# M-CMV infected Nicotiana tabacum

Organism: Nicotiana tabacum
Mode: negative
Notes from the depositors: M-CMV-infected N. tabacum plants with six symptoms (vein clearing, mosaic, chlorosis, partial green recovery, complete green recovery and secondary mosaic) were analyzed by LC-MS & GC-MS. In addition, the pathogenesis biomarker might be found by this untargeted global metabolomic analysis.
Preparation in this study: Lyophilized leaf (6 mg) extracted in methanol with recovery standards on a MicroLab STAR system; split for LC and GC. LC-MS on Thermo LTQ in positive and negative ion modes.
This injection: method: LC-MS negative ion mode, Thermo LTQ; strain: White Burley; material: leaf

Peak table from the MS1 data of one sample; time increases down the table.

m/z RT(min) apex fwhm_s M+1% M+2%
458.2 2.80 7.1e2 6 - -
316.6 2.80 6.2e2 8 - -
366.4 2.80 5.0e2 5 - -
280.2 2.80 4.9e2 6 - -
697.0 2.81 4.5e3 2 38 -
293.1 2.81 1.6e3 2 23 -
329.2 2.81 1.2e3 4 - -
324.8 2.81 5.5e2 4 - -
370.2 2.81 5.4e2 7 - -
203.1 2.82 1.5e3 5 - -
220.3 2.82 9.3e2 7 - -
766.5 2.82 6.8e2 2 - -
537.2 2.82 5.4e2 5 - -
425.1 2.83 5.7e2 6 - -
507.3 2.84 1.3e3 2 - -
389.1 2.84 1.3e3 3 - -
390.2 2.84 5.8e2 2 - -
247.1 2.85 1.3e3 8 - -
248.1 2.85 5.5e2 4 - -
807.3 2.86 2.2e3 2 36 -
303.2 2.86 1.3e3 4 - -
472.5 2.86 1.1e3 3 - -
272.9 2.86 8.9e2 10 - -
264.3 2.86 8.8e2 13 - -
454.5 2.86 5.6e2 3 - -
266.4 2.86 5.0e2 3 - -
222.5 2.86 1.4e3 5 - -
263.1 2.86 1.3e3 3 - -
373.2 2.86 1.1e3 3 - -
479.3 2.86 6.1e2 3 - -
409.1 2.86 5.8e2 5 - -
819.0 2.87 1.8e3 2 57 -
295.1 2.87 7.2e2 6 - -
670.3 2.87 6.6e2 3 49 -
418.2 2.87 6.5e2 3 - -
267.0 2.87 6.4e2 10 - -
250.9 2.88 1.9e3 23 - -
86.3 2.88 9.8e2 17 - -
192.2 2.88 9.1e2 9 - -
414.2 2.88 7.9e2 3 - -
515.4 2.88 7.0e2 3 - -
793.5 2.88 6.9e2 2 63 -
334.1 2.88 6.3e2 3 - -
344.6 2.88 6.2e2 8 - -
229.0 2.89 1.9e3 3 - -
111.0 2.89 1.4e3 5 - -
178.2 2.89 1.1e3 4 - -
466.2 2.89 7.3e2 5 - -
314.0 2.89 5.7e2 6 - -
205.1 2.90 1.4e3 3 - -
299.1 2.90 1.0e3 3 - -
430.5 2.90 9.1e2 3 - -
343.1 2.90 6.9e2 3 - -
433.2 2.90 6.4e2 7 - -
278.3 2.90 5.9e2 9 - -
463.3 2.90 5.3e2 3 - -
427.1 2.90 5.0e2 2 - -
333.1 2.91 1.1e3 2 - -
450.1 2.91 8.9e2 3 - -
462.3 2.91 7.6e2 2 - -
305.2 2.91 1.4e3 3 - -
415.3 2.91 1.1e3 2 - -
296.1 2.91 9.5e2 3 - -
493.4 2.91 7.7e2 5 - -
716.4 2.91 6.7e2 3 - -
405.3 2.91 6.5e2 3 - -
499.0 2.91 5.7e2 4 - -
563.1 2.91 5.5e2 4 - -
690.3 2.91 5.5e2 4 - -
491.3 2.91 5.4e2 3 - -
853.7 2.91 4.7e2 7 - -
293.2 2.92 4.3e3 2 23 -
387.2 2.92 3.9e3 4 23 -
578.2 2.92 3.8e3 2 22 -
379.3 2.92 3.6e3 2 25 20
363.2 2.92 2.8e3 2 - -
175.3 2.92 2.3e3 3 - -
494.8 2.92 2.0e3 2 - -
642.1 2.92 1.8e3 4 - -
216.2 2.92 1.3e3 3 - -
497.0 2.92 1.3e3 4 53 -
504.0 2.92 1.2e3 2 - -
698.3 2.92 9.9e2 1 46 -
300.1 2.92 9.5e2 4 - -
693.3 2.92 6.1e2 3 - -
284.1 2.93 3.9e3 4 29 22
261.1 2.93 3.3e3 4 - -
857.1 2.93 2.8e3 4 59 -
640.1 2.93 2.2e3 3 - -
384.2 2.93 1.7e3 3 - -
364.2 2.93 1.5e3 4 - -
453.2 2.93 1.3e3 3 - -
455.1 2.93 1.2e3 2 46 -
259.9 2.93 1.2e3 3 - -
262.0 2.93 1.1e3 3 - -
378.2 2.93 1.0e3 2 - -
373.9 2.93 9.1e2 2 - -
567.1 2.93 8.9e2 3 58 -
496.4 2.93 8.1e2 4 - -
861.1 2.93 7.4e2 4 - -
